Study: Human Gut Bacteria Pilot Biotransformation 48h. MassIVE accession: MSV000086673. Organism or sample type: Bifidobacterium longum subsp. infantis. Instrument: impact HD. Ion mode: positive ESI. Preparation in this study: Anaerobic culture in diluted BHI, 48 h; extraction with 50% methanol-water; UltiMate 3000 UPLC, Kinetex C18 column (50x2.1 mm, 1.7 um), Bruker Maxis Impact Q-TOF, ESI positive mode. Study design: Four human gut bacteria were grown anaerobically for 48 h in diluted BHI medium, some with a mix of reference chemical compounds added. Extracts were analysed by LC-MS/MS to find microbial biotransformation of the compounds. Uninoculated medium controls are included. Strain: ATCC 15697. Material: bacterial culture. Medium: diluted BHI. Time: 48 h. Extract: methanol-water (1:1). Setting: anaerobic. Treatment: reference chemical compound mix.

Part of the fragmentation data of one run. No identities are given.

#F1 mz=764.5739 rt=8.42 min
40-100% | 102.1271, 685.4360
10-40% | 686.4415
0-10% | 687.4365

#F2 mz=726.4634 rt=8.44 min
40-100% | 685.4370, 686.4405
10-40% | 687.4442

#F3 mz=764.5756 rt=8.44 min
40-100% | 102.1279, 685.4384
10-40% | 686.4401
0-10% | 100.1130, 687.4426

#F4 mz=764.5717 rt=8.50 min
40-100% | 102.1274, 685.4358
10-40% | 686.4382
0-10% | 101.0707, 663.4506

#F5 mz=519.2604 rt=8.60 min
40-100% | 519.2623
0-10% | 176.0657, 193.0855, 196.9886, 517.3760

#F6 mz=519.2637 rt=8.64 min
40-100% | 519.2604
10-40% | 176.0657
0-10% | 123.0417, 177.0656, 181.0833, 193.0501, 196.9914, 209.0824, 237.1088, 246.1031, 275.1646, 517.3777

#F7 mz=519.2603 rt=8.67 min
40-100% | 519.2646
10-40% | 176.0672
0-10% | 123.0431, 132.0997, 179.0663, 181.0858, 197.0788, 323.1438, 517.2555, 517.3112, 517.3818

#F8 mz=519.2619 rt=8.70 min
40-100% | 519.2607
0-10% | 123.0427, 149.0174, 176.0664, 186.9959, 196.9919, 255.1208, 329.1554, 517.2717, 517.3090, 517.3890

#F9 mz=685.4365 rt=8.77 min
40-100% | 685.4365

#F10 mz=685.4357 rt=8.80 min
40-100% | 685.4355

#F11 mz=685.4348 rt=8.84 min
40-100% | 685.4343

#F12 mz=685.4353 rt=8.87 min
40-100% | 685.4359

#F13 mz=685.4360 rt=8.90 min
40-100% | 685.4357
0-10% | 685.3269

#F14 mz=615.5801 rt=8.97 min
40-100% | 615.5795
0-10% | 64.9778, 104.9920, 107.9673, 123.0403, 176.0655, 179.0640, 251.1233, 283.1091, 303.1935, 560.5233, 613.3262, 613.5538

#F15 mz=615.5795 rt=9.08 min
40-100% | 615.5812
0-10% | 107.9658, 176.0644, 184.8879, 196.9930, 197.0775, 279.1606, 359.1503, 613.3461, 613.5676

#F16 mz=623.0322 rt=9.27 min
40-100% | 540.0060, 623.0334
10-40% | 331.9518, 393.9702, 415.9705, 455.9864, 475.9948, 477.9876, 558.0135
0-10% | 104.9906, 184.8876, 228.9800, 269.8680, 269.9427, 413.9750, 478.9931, 541.0108, 559.0117

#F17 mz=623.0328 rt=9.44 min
40-100% | 540.0061, 623.0316
10-40% | 331.9523, 393.9714, 413.9766, 415.9716, 455.9866, 475.9929, 477.9893, 541.0063, 558.0165
0-10% | 289.9434, 290.9281, 333.9497, 351.9651, 353.9568, 395.9680, 457.9819

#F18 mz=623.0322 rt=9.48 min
40-100% | 540.0055, 623.0323
10-40% | 393.9699, 413.9765, 415.9723, 455.9896, 475.9947, 477.9889, 541.0099, 558.0163
0-10% | 289.9429, 291.9383, 331.9532, 351.9575, 373.9637

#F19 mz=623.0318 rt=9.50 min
40-100% | 540.0051, 623.0327
10-40% | 331.9548, 393.9713, 413.9785, 415.9716, 455.9869, 475.9924, 477.9886, 558.0167
0-10% | 287.9474, 289.9412, 290.9295, 351.9583, 353.9561, 395.9678, 457.9860, 541.0106

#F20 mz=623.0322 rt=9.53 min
40-100% | 540.0065, 623.0322
10-40% | 393.9713, 413.9771, 415.9731, 455.9877, 475.9927, 477.9896, 558.0165
0-10% | 289.9439, 331.9528, 351.9612, 353.9562, 457.9853, 541.0066

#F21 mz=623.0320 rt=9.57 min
40-100% | 540.0063, 623.0319
10-40% | 331.9537, 393.9708, 413.9773, 415.9737, 455.9872, 475.9935, 477.9889, 558.0186
0-10% | 289.9418, 351.9602, 541.0093

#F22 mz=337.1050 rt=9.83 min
40-100% | 197.9749, 215.9851
10-40% | 101.9490, 119.9594, 155.9839, 179.9646, 196.9572, 198.9850, 257.9753
0-10% | 134.9551, 137.9687, 150.9523, 152.9698, 178.9452, 182.9515, 199.9703, 258.9876, 275.9861
